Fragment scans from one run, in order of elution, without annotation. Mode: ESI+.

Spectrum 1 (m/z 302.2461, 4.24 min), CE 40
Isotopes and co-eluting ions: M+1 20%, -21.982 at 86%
302.248 1000 / 164.108 127 / 220.169 100 / 55.055 72 / 55.935 49 / 72.937 47 / 287.051 44 / 92.922 39
185.840 39 / 126.985 38

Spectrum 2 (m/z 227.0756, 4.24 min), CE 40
183.912 1000 / 201.923 460 / 55.935 326 / 144.997 137 / 219.934 137 / 185.029 133 / 130.982 117 / 203.939 101
213.922 95 / 209.927 81 / 169.933 75 / 167.070 73 / 185.928 70 / 90.977 65 / 181.933 64 / 168.925 62
186.936 54 / 196.920 49 / 187.044 43 / 211.908 41 / 227.074 41 / 208.883 39 / 184.970 38 / 212.964 28
116.966 28 / 187.988 23 / 166.946 23 / 121.064 23

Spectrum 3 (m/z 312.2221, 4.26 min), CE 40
312.222 1000 / 215.792 712 / 181.050 318 / 84.960 308 / 215.753 277 / 300.965 266 / 215.836 187

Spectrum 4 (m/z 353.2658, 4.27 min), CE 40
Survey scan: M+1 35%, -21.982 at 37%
215.858 1000 / 353.266 489 / 215.884 448 / 300.975 257 / 208.884 164 / 84.960 153 / 323.002 150 / 259.747 143
268.056 131

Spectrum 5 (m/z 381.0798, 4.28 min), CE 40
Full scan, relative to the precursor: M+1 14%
381.078 1000 / 300.971 289 / 275.236 195 / 332.027 172 / 376.284 163 / 60.893 143

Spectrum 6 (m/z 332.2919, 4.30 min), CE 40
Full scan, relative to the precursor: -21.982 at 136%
215.922 1000 / 300.952 271 / 332.292 229 / 309.826 126

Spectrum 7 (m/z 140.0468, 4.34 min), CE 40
125.023 1000 / 140.047 904 / 97.029 450 / 130.982 443 / 96.986 279 / 52.004 248 / 54.993 211

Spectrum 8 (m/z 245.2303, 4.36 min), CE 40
183.912 1000 / 227.939 691 / 213.922 452 / 201.922 428 / 245.227 356 / 55.935 329 / 202.964 254 / 203.940 219
216.892 177 / 98.097 145 / 73.047 142 / 220.885 142 / 72.938 133 / 231.970 128 / 216.980 121 / 188.948 119
93.037 118 / 231.934 118 / 213.959 114 / 59.032 113 / 185.929 112 / 75.027 106 / 169.934 99 / 219.933 95
61.011 91 / 168.925 89 / 218.869 81 / 209.929 81

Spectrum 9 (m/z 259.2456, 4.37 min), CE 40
245.229 1000 / 202.912 907 / 59.032 646 / 183.912 646 / 77.042 511 / 75.027 509 / 91.058 507 / 227.938 476
73.047 446 / 93.037 436 / 55.935 395 / 208.884 345 / 188.897 306 / 201.922 271 / 105.073 225 / 248.942 208
218.868 206 / 72.938 204 / 220.923 183 / 213.923 182 / 61.011 175 / 236.879 172 / 84.960 147 / 230.931 141
230.906 137 / 132.958 135 / 220.885 133 / 96.081 128

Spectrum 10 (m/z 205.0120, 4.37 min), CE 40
58.066 1000 / 190.997 48 / 146.060 32 / 108.081 29 / 159.081 26 / 177.957 24 / 205.014 23

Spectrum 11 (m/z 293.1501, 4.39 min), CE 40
215.954 1000 / 293.148 466 / 248.900 291 / 84.960 288 / 276.144 281 / 208.885 222 / 206.889 216 / 72.938 208
224.900 180 / 174.901 177 / 178.894 164 / 258.133 164 / 266.911 153 / 264.908 148 / 262.889 140 / 226.893 138
180.889 137 / 90.948 132 / 192.911 123 / 55.935 123 / 56.966 117 / 149.023 114 / 197.891 98 / 63.003 96
278.874 92 / 182.144 86

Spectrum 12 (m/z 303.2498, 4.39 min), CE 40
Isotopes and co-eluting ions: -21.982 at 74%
303.249 1000 / 215.950 805 / 84.960 318 / 195.159 288 / 155.940 246 / 55.935 217 / 215.990 212

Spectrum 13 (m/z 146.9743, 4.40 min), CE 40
90.948 1000 / 103.940 418 / 56.943 409 / 121.037 401 / 72.937 390 / 118.943 364

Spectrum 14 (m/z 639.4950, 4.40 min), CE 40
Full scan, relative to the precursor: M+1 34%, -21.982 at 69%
639.495 1000 / 300.950 276 / 105.033 220 / 178.924 207

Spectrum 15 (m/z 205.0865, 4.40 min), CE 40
58.066 1000 / 190.997 42 / 177.957 34 / 108.081 33 / 146.060 30 / 191.973 25 / 159.080 20

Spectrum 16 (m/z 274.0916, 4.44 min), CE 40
220.051 1000 / 55.935 691 / 274.094 676 / 84.960 527 / 213.923 438 / 246.902 363 / 72.937 310 / 231.934 301
264.912 298 / 260.902 293 / 204.909 271 / 162.196 245 / 81.961 229

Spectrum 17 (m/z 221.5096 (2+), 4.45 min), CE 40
58.066 1000 / 175.087 185 / 158.060 104 / 104.107 72 / 148.076 67 / 160.076 59 / 157.076 54 / 130.065 52
217.114 51 / 74.061 44 / 203.082 40 / 132.044 37 / 175.977 27 / 72.938 26 / 90.948 25 / 59.069 25
174.901 24 / 161.961 24 / 118.943 23

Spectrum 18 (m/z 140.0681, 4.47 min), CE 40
125.023 1000 / 62.847 447 / 137.321 439 / 97.029 412 / 66.460 384 / 55.457 349

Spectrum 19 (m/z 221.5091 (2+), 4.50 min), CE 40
58.066 1000 / 175.087 251 / 158.060 151 / 130.065 81 / 160.076 70 / 157.076 69 / 148.076 62 / 104.107 57
203.082 45 / 132.044 45 / 74.061 44 / 216.795 38 / 90.948 29 / 59.069 28 / 175.978 28 / 72.938 27
111.081 25 / 161.961 25 / 55.935 24 / 118.943 24

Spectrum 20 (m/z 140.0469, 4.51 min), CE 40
140.047 1000 / 125.023 938 / 116.966 628 / 90.903 362 / 108.985 346

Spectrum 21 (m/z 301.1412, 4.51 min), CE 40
286.047 1000 / 273.028 940 / 258.052 801 / 291.039 348 / 181.050 259 / 84.960 245 / 153.019 245 / 135.920 226
78.896 221 / 135.044 215 / 65.928 212 / 69.899 186

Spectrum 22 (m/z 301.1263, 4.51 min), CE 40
217.163 1000 / 273.029 561 / 258.052 459 / 286.046 418 / 291.038 403 / 230.058 274 / 84.960 232 / 55.935 178
135.043 145 / 167.033 141 / 153.018 133 / 165.021 130 / 116.027 127 / 273.060 120 / 69.930 114

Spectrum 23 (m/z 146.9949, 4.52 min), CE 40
90.948 1000 / 121.950 588 / 62.333 498 / 76.038 491 / 105.739 439 / 57.124 437 / 102.713 424 / 50.796 386
50.278 380

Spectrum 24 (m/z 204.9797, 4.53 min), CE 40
58.066 1000 / 190.997 40 / 108.081 34 / 146.060 32 / 159.081 23

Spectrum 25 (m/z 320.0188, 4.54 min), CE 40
234.991 1000 / 300.956 881 / 208.883 826 / 84.120 771 / 198.123 711 / 84.960 700 / 107.035 697 / 55.935 682
215.024 661 / 226.892 635

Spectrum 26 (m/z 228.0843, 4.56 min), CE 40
183.912 1000 / 201.922 458 / 142.086 416 / 55.935 360 / 70.066 234 / 213.822 210 / 219.933 132 / 203.939 126
213.923 125 / 196.920 113 / 168.925 103 / 228.084 96 / 186.936 90 / 209.928 76 / 169.933 75 / 185.929 60
214.929 50 / 60.081 48 / 124.075 48 / 181.933 43 / 184.913 41 / 114.055 41 / 58.066 39 / 211.907 38
213.959 29 / 187.988 26 / 167.917 24 / 165.902 23

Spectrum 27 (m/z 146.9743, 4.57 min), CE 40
90.948 1000 / 62.379 834 / 81.738 535 / 86.038 523 / 65.509 472 / 50.786 448

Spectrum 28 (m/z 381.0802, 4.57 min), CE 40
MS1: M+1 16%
381.079 1000 / 300.980 516 / 87.939 238

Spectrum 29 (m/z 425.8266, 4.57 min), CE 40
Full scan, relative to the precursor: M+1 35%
411.813 1000 / 208.884 724 / 407.274 696 / 300.985 649 / 236.783 645 / 354.400 643 / 387.214 637 / 336.804 631
321.813 606 / 264.874 582 / 133.082 550 / 214.245 522 / 140.044 486

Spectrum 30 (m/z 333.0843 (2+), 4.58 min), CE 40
215.439 1000 / 236.044 652 / 221.548 524 / 300.964 509 / 234.989 504 / 221.526 492 / 98.976 473 / 327.045 394
215.402 357 / 242.057 343 / 167.272 329 / 170.998 327 / 123.054 327 / 171.063 312 / 97.029 301 / 136.062 294
139.085 292 / 215.484 282 / 104.994 279 / 421.053 274 / 84.960 260 / 259.400 248 / 179.115 245 / 159.577 242
174.876 242 / 123.147 229 / 76.422 222

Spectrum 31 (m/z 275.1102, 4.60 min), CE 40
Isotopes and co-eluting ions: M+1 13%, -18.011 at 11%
275.110 1000 / 246.903 38 / 233.129 33 / 55.935 33 / 84.960 28 / 128.071 27 / 128.107 26 / 260.902 25
258.133 24 / 86.060 23 / 206.890 23 / 72.938 21 / 220.906 21 / 97.029 17 / 90.948 16 / 86.097 15

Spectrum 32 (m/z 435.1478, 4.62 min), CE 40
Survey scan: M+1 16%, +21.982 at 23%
435.148 1000 / 300.980 104 / 191.071 61 / 422.804 33 / 70.053 33 / 392.098 29 / 83.983 27

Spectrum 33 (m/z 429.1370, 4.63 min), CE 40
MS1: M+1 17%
429.137 1000 / 217.260 141 / 300.967 52 / 136.062 38 / 217.235 35 / 385.243 31 / 409.667 30 / 176.966 22

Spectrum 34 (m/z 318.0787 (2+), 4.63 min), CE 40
318.078 1000 / 215.694 179 / 219.018 123 / 242.054 121 / 98.976 113 / 221.537 101 / 158.997 98 / 237.053 95
157.047 83 / 182.034 74 / 273.095 72 / 97.029 71 / 221.515 69 / 161.029 69 / 261.029 67 / 218.869 66
300.970 62 / 140.023 54 / 263.060 54 / 191.039 54 / 85.029 54 / 212.043 53 / 195.482 52 / 279.040 51
86.097 50 / 69.034 50 / 208.883 47 / 170.033 47

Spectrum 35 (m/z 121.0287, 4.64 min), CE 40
84.960 1000 / 111.024 175 / 88.953 155 / 97.008 145 / 58.943 90 / 78.998 82 / 91.941 71 / 102.970 60
104.948 48 / 92.949 47 / 57.936 45

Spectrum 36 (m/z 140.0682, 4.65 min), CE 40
125.023 1000 / 62.366 844 / 130.982 746 / 109.342 605 / 69.838 520 / 105.720 493 / 75.512 484

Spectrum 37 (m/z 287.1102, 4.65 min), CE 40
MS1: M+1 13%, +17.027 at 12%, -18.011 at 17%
287.109 1000 / 220.744 154 / 84.960 82 / 81.034 81 / 87.978 79 / 203.034 79 / 175.040 75 / 272.855 66
121.028 62 / 56.966 58 / 124.040 54 / 153.019 54 / 70.065 51 / 111.008 47 / 55.935 45 / 137.907 45
261.891 44 / 199.037 44 / 273.029 43 / 84.045 42 / 213.053 39 / 185.012 39

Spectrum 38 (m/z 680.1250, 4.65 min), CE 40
215.253 1000 / 215.227 509 / 300.963 402 / 356.020 186 / 553.412 134 / 394.690 130 / 355.258 129 / 111.936 125
426.484 123 / 328.202 123 / 220.022 113 / 50.974 105

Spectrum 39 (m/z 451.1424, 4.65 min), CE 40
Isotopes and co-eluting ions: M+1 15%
451.139 1000 / 214.104 374 / 214.064 358 / 300.961 194 / 214.026 128 / 271.080 109 / 389.141 100 / 88.994 97
90.017 95 / 126.937 78 / 126.949 77 / 74.009 69

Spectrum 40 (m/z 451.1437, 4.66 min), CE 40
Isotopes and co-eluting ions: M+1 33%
451.141 1000 / 216.256 167 / 300.954 150 / 289.090 139 / 69.034 76 / 327.820 71 / 70.066 68 / 330.679 67

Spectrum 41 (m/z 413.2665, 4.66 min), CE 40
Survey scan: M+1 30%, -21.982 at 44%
413.264 1000 / 301.140 295 / 300.958 280 / 189.016 205 / 333.082 183 / 139.041 180 / 325.352 159 / 305.707 155

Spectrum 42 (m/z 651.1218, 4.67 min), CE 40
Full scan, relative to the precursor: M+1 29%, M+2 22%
234.990 1000 / 277.000 658 / 379.031 524 / 220.791 364 / 489.069 348 / 158.974 285 / 216.980 240 / 288.999 182
200.984 180 / 132.958 161 / 168.958 152 / 198.971 149 / 186.968 134 / 144.957 132 / 337.018 130 / 174.969 128
300.974 112 / 210.970 101 / 389.054 99 / 295.011 98 / 378.024 94 / 277.821 91 / 541.079 90 / 60.886 84
77.967 81 / 196.234 78

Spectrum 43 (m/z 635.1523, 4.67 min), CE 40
635.159 1000 / 300.978 138 / 219.019 68 / 201.007 60 / 65.890 51 / 70.967 45

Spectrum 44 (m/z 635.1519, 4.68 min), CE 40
635.158 1000 / 300.945 108 / 300.985 76 / 98.976 65 / 261.030 58 / 279.038 57 / 354.790 53 / 219.018 52
309.299 52

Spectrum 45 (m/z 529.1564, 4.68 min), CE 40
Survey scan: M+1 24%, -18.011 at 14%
529.156 1000 / 216.979 130 / 367.103 49 / 300.950 27 / 385.767 18 / 303.158 17 / 179.929 16 / 347.102 15
300.984 15 / 116.840 15 / 408.782 15 / 385.048 14 / 77.885 14

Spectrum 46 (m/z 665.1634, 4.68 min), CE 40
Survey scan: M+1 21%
215.855 1000 / 665.170 794 / 596.625 116 / 178.887 102 / 525.120 101 / 562.225 99 / 232.759 96

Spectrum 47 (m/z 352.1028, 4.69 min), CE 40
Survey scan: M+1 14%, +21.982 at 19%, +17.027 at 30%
190.050 1000 / 213.860 735 / 162.055 623 / 300.958 214 / 190.144 100 / 136.063 64 / 191.053 51 / 108.853 44
56.966 44 / 219.872 41 / 84.045 41

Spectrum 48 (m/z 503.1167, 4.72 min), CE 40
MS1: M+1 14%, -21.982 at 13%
503.113 1000 / 300.956 127 / 219.018 118 / 98.976 99 / 85.029 78 / 158.997 66 / 115.855 60 / 112.928 51

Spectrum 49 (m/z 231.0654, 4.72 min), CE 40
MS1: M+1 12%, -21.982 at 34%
231.064 1000 / 161.060 817 / 203.070 487 / 189.055 354 / 171.044 319 / 175.075 299 / 115.054 153 / 174.068 128
183.912 119 / 143.049 117 / 147.080 116 / 188.924 108 / 188.048 102 / 170.914 95 / 173.986 86 / 199.039 85
157.076 83 / 216.919 74 / 160.051 73 / 185.001 64 / 216.041 64 / 187.039 61 / 91.054 58 / 159.044 57
158.973 49 / 84.960 48 / 217.953 48 / 55.935 48

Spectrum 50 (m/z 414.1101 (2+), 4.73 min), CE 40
414.110 1000 / 333.084 316 / 236.044 161 / 182.034 132 / 242.053 110 / 219.017 100 / 263.060 95 / 220.628 88
85.029 86 / 323.081 84 / 252.057 83 / 279.039 80 / 69.034 77 / 97.029 74 / 158.997 70 / 201.008 68
344.086 67 / 191.039 64 / 98.976 64 / 212.044 63 / 109.028 60 / 127.039 59 / 333.587 53 / 170.034 51
173.029 45 / 87.044 45 / 261.028 44 / 220.603 42

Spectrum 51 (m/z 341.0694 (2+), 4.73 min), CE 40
85.029 1000 / 140.047 917 / 277.000 864 / 215.246 850 / 234.990 639 / 97.029 552 / 127.039 435 / 109.029 405
145.050 392 / 250.040 379 / 69.034 300 / 279.001 296 / 249.542 269 / 260.044 235 / 158.974 206 / 236.990 196
81.034 193 / 186.970 182 / 251.041 181 / 210.971 168 / 125.024 165 / 141.054 165 / 276.004 156 / 259.545 149
174.969 141 / 62.390 141 / 61.029 136 / 300.975 130

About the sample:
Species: Triticum aestivum
Mass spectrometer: Thermo Q Exactive HF-X Orbitrap
Sample: material: grain; strain: Zhengmai 7698; method: positive polarity, C18; extract: 80% methanol; cultivar: ZM7698; chromatography: Reversed phase; Thermo Hypersil GOLD C18 (100 x 2.1mm, 1.9um)
Data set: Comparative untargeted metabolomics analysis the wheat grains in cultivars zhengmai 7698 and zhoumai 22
